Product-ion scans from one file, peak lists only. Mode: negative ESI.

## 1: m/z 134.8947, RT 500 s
mz 99.9258 intensity 36; mz 134.8948 intensity 999.

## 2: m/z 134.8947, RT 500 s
mz 66.0098 intensity 16; mz 99.9258 intensity 46; mz 134.8949 intensity 999.

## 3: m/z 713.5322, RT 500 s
mz 713.5325 intensity 999.

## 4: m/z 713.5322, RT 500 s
mz 713.5346 intensity 999.

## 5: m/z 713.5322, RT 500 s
mz 713.5325 intensity 999.

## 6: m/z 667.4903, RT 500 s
mz 161.9136 intensity 999; mz 667.4903 intensity 662.

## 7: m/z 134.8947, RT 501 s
mz 134.8947 intensity 999.

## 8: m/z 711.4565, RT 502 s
mz 199.1704 intensity 411; mz 255.2328 intensity 150; mz 648.4613 intensity 999.

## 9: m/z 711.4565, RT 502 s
mz 199.1703 intensity 405; mz 648.4613 intensity 999.

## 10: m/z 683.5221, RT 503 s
mz 80.0016 intensity 72; mz 89.0244 intensity 43; mz 99.9258 intensity 49; mz 100.9336 intensity 74; mz 101.9833 intensity 44; mz 112.9993 intensity 45; mz 113.9263 intensity 31; mz 115.0037 intensity 65; mz 115.9208 intensity 575; mz 116.9209 intensity 64; mz 116.9286 intensity 98; mz 120.0316 intensity 77; mz 126.9647 intensity 139; mz 132.9235 intensity 30; mz 134.8947 intensity 200; mz 136.8917 intensity 64; mz 144.9235 intensity 247; mz 145.9236 intensity 31; mz 145.9630 intensity 488; mz 146.9659 intensity 121; mz 161.9136 intensity 66; mz 172.9913 intensity 31; mz 186.9706 intensity 54; mz 202.0788 intensity 999; mz 203.0821 intensity 160; mz 214.9289 intensity 35; mz 216.0818 intensity 44; mz 217.0659 intensity 37; mz 355.2851 intensity 96; mz 648.4612 intensity 42; mz 660.4613 intensity 39.

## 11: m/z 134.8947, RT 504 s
mz 66.0097 intensity 9; mz 99.9257 intensity 43; mz 134.8948 intensity 999.

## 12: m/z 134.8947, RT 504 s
mz 66.0098 intensity 26; mz 99.9259 intensity 49; mz 134.8949 intensity 999.

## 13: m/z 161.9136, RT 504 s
mz 61.9884 intensity 144; mz 115.9209 intensity 999; mz 161.9136 intensity 220.

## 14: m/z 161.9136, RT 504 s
mz 61.9884 intensity 89; mz 115.9209 intensity 999; mz 161.9137 intensity 236.

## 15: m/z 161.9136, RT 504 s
mz 61.9884 intensity 394; mz 115.9209 intensity 999; mz 161.9135 intensity 254.

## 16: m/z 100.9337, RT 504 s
mz 99.9258 intensity 999; mz 100.9259 intensity 540; mz 100.9337 intensity 726.

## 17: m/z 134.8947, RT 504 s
mz 134.8660 intensity 216; mz 134.8948 intensity 999; mz 135.0424 intensity 17.

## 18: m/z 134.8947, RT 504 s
mz 134.8662 intensity 150; mz 134.8948 intensity 999; mz 135.0424 intensity 13.

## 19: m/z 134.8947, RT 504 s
mz 134.8658 intensity 377; mz 134.8948 intensity 999; mz 135.0426 intensity 29.

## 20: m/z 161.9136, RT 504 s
mz 61.9884 intensity 105; mz 115.9208 intensity 999; mz 161.9136 intensity 969.

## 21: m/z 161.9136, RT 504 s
mz 61.9884 intensity 276; mz 115.9208 intensity 999; mz 161.9134 intensity 882.

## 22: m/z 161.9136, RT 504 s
mz 61.9883 intensity 808; mz 115.9207 intensity 970; mz 161.9130 intensity 999.

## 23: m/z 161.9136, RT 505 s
mz 61.9884 intensity 190; mz 115.9208 intensity 999; mz 161.9134 intensity 214.

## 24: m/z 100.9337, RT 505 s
mz 80.0016 intensity 138; mz 89.0244 intensity 168; mz 93.0207 intensity 56; mz 100.9337 intensity 999.

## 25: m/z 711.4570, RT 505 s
mz 711.4567 intensity 999.

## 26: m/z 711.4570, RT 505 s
mz 199.1704 intensity 976; mz 255.2329 intensity 345; mz 648.4614 intensity 999.

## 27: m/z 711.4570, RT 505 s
mz 199.1702 intensity 999; mz 648.4608 intensity 997.

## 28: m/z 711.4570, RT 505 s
mz 199.1704 intensity 965; mz 202.0788 intensity 999; mz 648.4606 intensity 809.

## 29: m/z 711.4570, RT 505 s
mz 199.1702 intensity 554; mz 202.0788 intensity 999; mz 648.4603 intensity 549.

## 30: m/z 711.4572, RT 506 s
mz 199.1704 intensity 418; mz 648.4615 intensity 999.
